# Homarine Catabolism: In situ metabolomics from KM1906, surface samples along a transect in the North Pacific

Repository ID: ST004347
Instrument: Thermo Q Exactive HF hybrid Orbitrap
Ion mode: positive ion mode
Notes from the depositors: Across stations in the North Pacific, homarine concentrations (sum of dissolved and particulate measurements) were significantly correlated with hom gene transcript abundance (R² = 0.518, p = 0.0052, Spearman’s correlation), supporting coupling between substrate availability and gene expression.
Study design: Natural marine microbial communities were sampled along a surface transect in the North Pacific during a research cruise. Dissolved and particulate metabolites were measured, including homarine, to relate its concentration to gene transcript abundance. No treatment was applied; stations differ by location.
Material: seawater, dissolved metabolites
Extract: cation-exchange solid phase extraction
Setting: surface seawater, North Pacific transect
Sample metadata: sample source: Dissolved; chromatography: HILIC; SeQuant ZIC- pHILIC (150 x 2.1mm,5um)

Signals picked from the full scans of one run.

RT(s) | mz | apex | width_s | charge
1063 | 134.064 | 1.5e4 | 27 | -
1065 | 218.896 | 1.6e4 | 65 | -
1070 | 562.810 | 2.1e4 | 11 | -
1070 | 640.787 | 2.0e4 | 21 | -
1071 | 143.107 | 1.6e4 | 77 | -
1071 | 103.051 | 1.6e4 | 10 | -
1072 | 423.915 | 3.5e4 | 17 | -
1072 | 404.871 | 2.4e4 | 18 | -
1072 | 400.900 | 2.1e4 | 20 | -
1072 | 618.775 | 1.6e4 | 9 | -
1073 | 602.747 | 4.2e4 | 13 | -
1073 | 495.849 | 3.7e4 | 20 | -
1073 | 531.886 | 2.4e4 | 9 | -
1073 | 170.154 | 1.5e4 | 14 | -
1074 | 382.889 | 8.7e4 | 18 | -
1074 | 278.862 | 6.9e4 | 16 | -
1074 | 754.759 | 5.8e4 | 10 | -
1074 | 603.743 | 3.3e4 | 13 | -
1074 | 357.892 | 2.8e4 | 20 | -
1074 | 786.651 | 2.7e4 | 10 | -
1074 | 439.884 | 2.2e4 | 6 | -
1074 | 320.929 | 2.0e4 | 23 | -
1074 | 591.810 | 1.9e4 | 13 | -
1074 | 100.040 | 1.7e4 | 9 | -
1074 | 385.924 | 1.7e4 | 17 | -
1074 | 118.089 | 1.6e4 | 8 | -
1075 | 502.787 | 9.0e4 | 11 | -
1075 | 798.722 | 7.2e4 | 8 | -
1075 | 793.767 | 7.1e4 | 9 | -
1075 | 344.929 | 5.3e4 | 19 | -
1075 | 516.864 | 4.1e4 | 10 | -
1075 | 788.811 | 3.6e4 | 10 | -
1075 | 576.806 | 3.0e4 | 8 | -
1075 | 135.067 | 2.5e4 | 15 | -
1075 | 337.891 | 2.4e4 | 19 | -
1075 | 125.082 | 2.4e4 | 37 | -
1075 | 302.991 | 1.9e4 | 18 | -
1075 | 211.062 | 1.7e4 | 6 | -
1075 | 574.826 | 1.6e4 | 11 | -
1075 | 251.985 | 1.6e4 | 30 | -
1076 | 97.040 | 8.1e4 | 14 | -
1076 | 96.056 | 7.8e4 | 14 | -
1076 | 85.052 | 6.5e4 | 8 | -
1076 | 137.057 | 6.4e4 | 9 | -
1076 | 781.696 | 6.0e4 | 10 | -
1076 | 159.022 | 5.6e4 | 8 | -
1076 | 69.046 | 5.3e4 | 13 | -
1076 | 771.785 | 5.2e4 | 9 | -
1076 | 120.056 | 5.1e4 | 16 | -
1076 | 123.056 | 4.8e4 | 23 | -
1076 | 264.893 | 4.2e4 | 17 | -
1076 | 97.051 | 4.1e4 | 9 | -
1076 | 303.903 | 3.6e4 | 16 | -
1076 | 592.836 | 3.5e4 | 10 | -
1076 | 258.930 | 3.2e4 | 12 | -
1076 | 352.937 | 3.1e4 | 15 | -
1076 | 107.061 | 2.8e4 | 11 | -
1076 | 70.041 | 2.7e4 | 10 | -
1076 | 86.097 | 2.7e4 | 20 | -
1076 | 153.091 | 2.5e4 | 17 | -
1076 | 759.713 | 2.4e4 | 12 | -
1076 | 73.040 | 2.2e4 | 22 | -
1076 | 403.875 | 2.1e4 | 17 | -
1076 | 91.051 | 2.0e4 | 53 | -
1076 | 579.781 | 1.8e4 | 12 | -
1076 | 556.828 | 1.7e4 | 8 | -
1076 | 122.060 | 1.6e4 | 50 | -
1076 | 66.035 | 1.6e4 | 23 | -
1076 | 619.774 | 1.5e4 | 15 | -
1077 | 597.792 | 6.2e4 | 11 | -
1077 | 366.911 | 5.7e4 | 19 | -
1077 | 535.780 | 4.1e4 | 10 | -
1077 | 808.632 | 3.3e4 | 11 | -
1077 | 521.819 | 3.0e4 | 10 | -
1077 | 276.964 | 2.4e4 | 8 | -
1077 | 557.762 | 2.3e4 | 12 | -
1077 | 227.583 | 2.1e4 | 60 | -
1077 | 108.081 | 1.8e4 | 34 | -
1077 | 144.081 | 1.7e4 | 14 | -
1077 | 108.045 | 1.6e4 | 35 | -
1078 | 77.039 | 4.2e4 | 95 | -
1078 | 581.762 | 4.1e4 | 9 | -
1078 | 764.669 | 1.8e4 | 6 | -
1078 | 830.614 | 1.8e4 | 10 | -
1079 | 547.846 | 6.7e4 | 12 | -
1079 | 569.828 | 6.4e4 | 13 | -
1079 | 298.960 | 5.9e4 | 13 | -
1079 | 803.678 | 5.5e4 | 11 | -
1079 | 542.890 | 5.5e4 | 12 | -
1079 | 562.720 | 3.7e4 | 11 | -
1079 | 369.861 | 3.3e4 | 27 | -
1079 | 381.855 | 3.0e4 | 21 | -
1079 | 500.805 | 3.0e4 | 29 | -
1079 | 347.867 | 2.5e4 | 22 | -
1079 | 286.875 | 2.3e4 | 21 | -
1079 | 213.078 | 2.2e4 | 21 | -
1079 | 403.836 | 2.0e4 | 21 | -
1079 | 89.060 | 1.8e4 | 14 | -
1079 | 115.076 | 1.7e4 | 29 | -
1079 | 98.061 | 1.6e4 | 59 | -
1079 | 261.144 | 1.6e4 | 68 | -
1080 | 568.734 | 9.3e4 | 16 | -
1080 | 300.844 | 7.4e4 | 22 | -
1080 | 319.880 | 4.8e4 | 19 | -
1080 | 590.716 | 3.8e4 | 16 | -
1080 | 624.729 | 3.5e4 | 10 | 1
1080 | 540.740 | 2.8e4 | 10 | -
1080 | 520.356 | 2.5e4 | 18 | -
1080 | 359.873 | 1.9e4 | 21 | -
1080 | 213.281 | 1.8e4 | 22 | -
1081 | 322.827 | 4.3e4 | 24 | -
1081 | 384.830 | 3.9e4 | 12 | -
1081 | 425.857 | 2.6e4 | 26 | -
1081 | 544.799 | 1.6e4 | 24 | -
1082 | 490.894 | 2.9e4 | 20 | -
1082 | 164.971 | 1.7e4 | 58 | -
1083 | 341.862 | 5.2e4 | 21 | -
1083 | 363.844 | 3.8e4 | 22 | -
1083 | 388.893 | 1.7e4 | 22 | -
1084 | 618.775 | 2.1e4 | 10 | -
1084 | 289.249 | 1.7e4 | 46 | -
1084 | 228.105 | 1.6e4 | 29 | -
1085 | 111.067 | 6.7e4 | 106 | -
1085 | 447.827 | 1.8e4 | 26 | -
1085 | 334.090 | 1.8e4 | 39 | -
1086 | 480.818 | 2.7e4 | 21 | -
1086 | 368.827 | 2.4e4 | 16 | -
1086 | 584.792 | 2.3e4 | 30 | -
1086 | 130.061 | 1.8e4 | 87 | -
1086 | 412.817 | 1.7e4 | 18 | -
1086 | 111.040 | 1.7e4 | 23 | -
1086 | 141.091 | 1.6e4 | 12 | -
1087 | 344.808 | 2.0e4 | 26 | -
1087 | 128.144 | 1.8e4 | 82 | -
1089 | 103.087 | 1.9e4 | 65 | -
1091 | 163.033 | 1.7e4 | 29 | -
1091 | 100.040 | 1.9e4 | 54 | -
1092 | 129.077 | 4.8e4 | 102 | -
1092 | 127.087 | 1.6e4 | 50 | -
1093 | 274.937 | 1.8e4 | 15 | -
1093 | 153.077 | 1.7e4 | 84 | -
1094 | 89.108 | 5.0e4 | 208 | -
1095 | 474.894 | 4.1e4 | 122 | -
1095 | 313.997 | 2.3e4 | 87 | -
1095 | 309.041 | 1.9e4 | 15 | -
1095 | 390.965 | 1.7e4 | 56 | -
1095 | 195.975 | 1.6e4 | 40 | -
1095 | 335.978 | 1.6e4 | 16 | -
1095 | 300.977 | 1.5e4 | 8 | -
1097 | 265.177 | 2.1e4 | 15 | -
1097 | 356.280 | 1.6e4 | 30 | -
1097 | 159.149 | 1.6e4 | 23 | -
1097 | 278.995 | 1.5e4 | 10 | -
1098 | 322.911 | 6.3e4 | 184 | -
1098 | 391.961 | 5.7e4 | 125 | -
1100 | 175.119 | 4.5e4 | 39 | -
1100 | 75.094 | 1.8e4 | 56 | -
1100 | 277.099 | 1.8e4 | 20 | -
1101 | 387.913 | 3.2e4 | 11 | -
1101 | 143.011 | 2.2e4 | 99 | -
1102 | 124.041 | 3.4e4 | 34 | -
1102 | 482.837 | 1.9e4 | 14 | -
1102 | 421.829 | 1.9e4 | 8 | -
1102 | 294.973 | 1.8e4 | 38 | -
1102 | 115.076 | 1.8e4 | 6 | -
1102 | 339.904 | 1.6e4 | 10 | -
1103 | 442.814 | 2.9e4 | 11 | -
1103 | 462.855 | 2.6e4 | 15 | -
1103 | 143.107 | 1.6e4 | 74 | -
1104 | 408.801 | 5.0e4 | 11 | -
1104 | 430.783 | 2.5e4 | 10 | -
1105 | 365.931 | 1.8e4 | 8 | -
1105 | 420.832 | 1.8e4 | 14 | -
1105 | 416.874 | 1.5e4 | 11 | -
1106 | 399.846 | 2.2e4 | 8 | -
1106 | 210.197 | 2.1e4 | 69 | -
1107 | 157.029 | 4.3e4 | 383 | -
1107 | 484.837 | 2.4e4 | 15 | -
1107 | 464.797 | 2.1e4 | 17 | -
1108 | 395.920 | 2.6e4 | 40 | -
1112 | 186.197 | 1.7e4 | 5 | -
1113 | 397.916 | 2.7e4 | 126 | -
1114 | 164.971 | 2.2e4 | 162 | -
1114 | 183.975 | 1.6e4 | 15 | -
1115 | 469.939 | 2.4e4 | 77 | -
1115 | 300.977 | 1.6e4 | 11 | -
1115 | 249.185 | 1.5e4 | 25 | -
1117 | 130.958 | 1.9e4 | 75 | -
1118 | 478.866 | 3.3e4 | 63 | -
1118 | 333.056 | 1.8e4 | 72 | -
1119 | 396.917 | 8.5e4 | 169 | -
1119 | 313.984 | 2.0e4 | 76 | -
1120 | 382.877 | 3.9e4 | 146 | -
1120 | 456.883 | 1.8e4 | 50 | -
1120 | 274.994 | 1.7e4 | 41 | -
1122 | 197.009 | 1.6e4 | 45 | -
1125 | 362.929 | 1.7e4 | 86 | -
1125 | 93.041 | 1.7e4 | 12 | -
1126 | 392.961 | 1.6e4 | 7 | -
1126 | 475.894 | 1.6e4 | 22 | -
